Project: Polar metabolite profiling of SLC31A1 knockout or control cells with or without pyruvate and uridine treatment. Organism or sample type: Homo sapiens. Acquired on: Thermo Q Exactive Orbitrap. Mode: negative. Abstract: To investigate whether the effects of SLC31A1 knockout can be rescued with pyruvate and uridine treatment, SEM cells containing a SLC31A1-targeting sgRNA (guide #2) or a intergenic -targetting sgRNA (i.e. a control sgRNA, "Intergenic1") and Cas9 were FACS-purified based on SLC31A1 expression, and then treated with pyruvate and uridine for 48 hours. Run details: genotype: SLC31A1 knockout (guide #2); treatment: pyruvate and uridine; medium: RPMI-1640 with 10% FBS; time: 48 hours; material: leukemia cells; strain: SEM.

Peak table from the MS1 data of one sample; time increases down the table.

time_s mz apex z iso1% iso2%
444 476.086 2.6e5 - - -
444 320.043 1.7e5 - - -
444 121.041 1.5e5 - - -
444 154.003 1.4e5 - - -
444 198.986 1.0e5 - - -
444 475.090 9.8e4 - - -
444 156.030 9.5e4 - - -
444 375.057 8.7e4 - - -
445 149.046 6.8e5 - - -
445 98.025 2.4e5 - - -
445 95.980 2.3e5 - - -
445 219.175 2.0e5 - - -
445 93.035 1.8e5 - - -
445 74.025 1.8e5 - - -
445 279.073 1.0e5 - - -
445 593.118 1.0e5 - - -
445 478.088 8.3e4 - - -
445 437.074 7.8e4 - - -
445 256.023 7.6e4 - - -
447 381.032 7.2e4 - - -
447 135.030 1.3e6 - - -
447 71.014 4.3e5 - - -
447 160.025 1.2e5 - - -
447 199.170 1.0e5 - - -
447 216.015 1.0e5 - - -
447 139.040 9.8e4 - - -
447 185.969 7.8e4 - - -
447 251.997 7.6e4 - - -
447 181.014 7.4e4 - - -
447 224.002 7.3e4 - - -
448 330.047 1.4e5 - - -
448 162.041 6.6e5 - - -
448 325.998 1.5e5 - - -
448 347.062 1.2e5 - - -
448 505.064 8.5e4 - - -
448 168.012 7.4e4 - - -
450 366.996 3.8e5 - - -
450 479.085 2.8e5 - - -
450 361.078 2.4e5 - - -
450 382.063 2.3e5 - - -
450 221.030 2.0e5 - - -
450 153.031 1.8e5 - - -
450 341.975 1.8e5 - - -
450 143.108 1.8e5 - - -
450 213.041 1.7e5 - - -
450 575.108 1.7e5 1 18 -
450 154.003 1.5e5 - - -
450 474.087 1.3e5 - - -
450 115.040 1.1e5 - - -
450 270.946 1.0e5 - - -
450 169.008 9.2e4 - - -
450 304.048 9.0e4 - - -
450 404.044 7.7e4 - - -
450 398.058 7.4e4 - - -
451 364.056 9.8e4 - - -
451 76.970 4.4e5 - - -
451 183.000 2.4e5 - - -
451 91.022 2.4e5 - - -
451 96.977 1.6e5 - - -
451 166.054 1.3e5 - - -
451 115.076 9.7e4 - - -
451 168.984 9.4e4 - - -
453 229.035 2.3e5 - - -
453 403.061 2.1e5 - - -
453 189.052 2.0e5 - - -
453 153.990 1.4e5 - - -
453 272.944 1.3e5 - - -
453 151.997 1.1e5 - - -
453 130.051 1.1e5 - - -
453 571.077 9.5e4 1 23 -
453 171.103 7.9e4 - - -
454 301.056 1.1e5 - - -
454 229.987 9.3e5 - - -
454 308.981 4.4e5 1 16 -
454 276.987 3.7e5 - - -
454 275.013 2.2e5 - - -
454 110.991 1.8e5 - - -
454 275.979 1.5e5 - - -
454 375.057 1.5e5 - - -
454 303.975 1.5e5 - - -
454 273.976 1.4e5 - - -
454 261.980 9.3e4 - - -
454 192.040 8.8e4 - - -
454 261.076 8.4e4 - - -
454 587.996 8.0e4 - - -
456 86.025 3.0e5 - - -
456 262.057 2.4e5 - - -
456 272.089 1.6e5 - - -
456 234.062 1.4e5 - - -
456 176.028 9.5e4 - - -
456 94.030 7.9e4 - - -
457 80.965 1.3e6 - - -
457 433.080 1.3e6 1 15 9
457 391.089 6.2e5 - - -
457 378.049 2.9e5 - - -
457 390.049 1.4e5 - - -
457 445.100 1.3e5 - - -
457 381.079 1.2e5 - - -
457 349.059 1.2e5 - - -
457 197.977 1.1e5 - - -
457 87.045 8.8e4 - - -
457 164.056 8.8e4 - - -
457 388.089 7.2e4 - - -
459 319.067 4.2e5 - - -
459 110.025 2.6e5 - - -
459 157.123 2.3e5 - - -
459 185.987 1.3e5 - - -
459 465.070 1.2e5 - - -
461 381.049 8.1e5 1 12 -
461 259.985 7.5e5 - - -
461 258.985 7.0e5 - - -
461 276.041 6.6e5 - - -
461 362.041 6.0e5 - - -
461 229.987 5.5e5 - - -
461 363.074 4.8e5 1 10 -
461 362.055 3.7e5 - - -
461 432.084 3.3e5 - - -
461 477.069 3.2e5 1 20 -
461 426.937 2.3e5 - - -
461 495.080 1.9e5 - - -
461 351.075 1.7e5 - - -
461 380.065 1.7e5 - - -
461 179.056 1.7e5 - - -
461 331.048 1.6e5 - - -
461 262.018 1.6e5 - - -
461 395.064 1.6e5 - - -
461 361.058 1.5e5 - - -
461 377.053 1.3e5 - - -
461 154.003 1.2e5 - - -
461 153.991 1.2e5 - - -
461 392.092 1.1e5 - - -
461 362.079 1.1e5 - - -
461 345.028 1.1e5 - - -
461 379.069 1.0e5 - - -
461 475.054 8.2e4 - - -
461 227.202 7.7e4 - - -
461 321.065 7.7e4 - - -
461 295.885 7.6e4 - - -
461 142.051 7.3e4 - - -
462 353.009 5.1e5 1 16 -
462 421.080 9.5e4 - - -
462 402.992 8.2e4 1 17 -
462 191.056 4.5e5 - - -
462 131.018 3.2e5 - - -
462 376.050 2.1e5 - - -
462 295.067 2.1e5 1 7 -
462 377.035 1.4e5 - - -
462 390.076 1.1e5 - - -
464 138.986 1.2e6 - - -
464 229.987 8.1e5 - - -
464 397.964 5.2e5 - - -
464 122.991 4.2e5 - - -
464 327.047 3.7e5 - - -
464 276.987 3.6e5 - - -
464 350.976 3.6e5 - - -
464 223.046 2.7e5 - - -
464 260.993 2.5e5 - - -
464 380.052 2.0e5 - - -
464 303.974 1.7e5 - - -
464 365.073 1.4e5 - - -
464 169.051 1.3e5 - - -
464 173.046 1.2e5 - - -
464 273.976 1.2e5 - - -
464 459.100 1.2e5 - - -
464 416.947 1.0e5 - - -
464 135.986 9.3e4 - - -
464 204.051 9.1e4 - - -
464 476.073 8.9e4 - - -
464 293.176 8.5e4 - - -
464 128.983 8.1e4 - - -
464 261.980 8.0e4 - - -
464 175.013 7.8e4 - - -
464 156.996 7.6e4 - - -
465 349.015 2.1e5 1 10 -
465 160.992 6.4e5 - - -
465 389.073 5.4e5 - - -
465 71.014 5.2e5 - - -
465 419.084 3.0e5 - - -
465 266.998 1.9e5 - - -
465 305.024 1.1e5 - - -
465 309.047 9.7e4 - - -
465 397.009 8.7e4 - - -
467 425.094 2.6e5 1 27 -
467 247.063 1.5e5 - - -
467 397.063 1.0e5 - - -
467 243.062 7.3e4 - - -
468 366.073 4.7e5 - - -
468 167.021 4.2e5 - - -
468 163.082 4.1e5 - - -
468 124.988 2.4e5 - - -
468 365.013 2.1e5 - - -
468 162.966 2.1e5 - - -
468 373.062 2.0e5 - - -
468 353.036 1.1e5 - - -
468 192.040 1.1e5 - - -
468 413.094 8.5e4 - - -
469 447.077 7.5e4 - - -
470 349.039 1.4e6 1 12 -
470 291.053 8.6e5 1 15 -
470 230.067 4.1e5 - - -
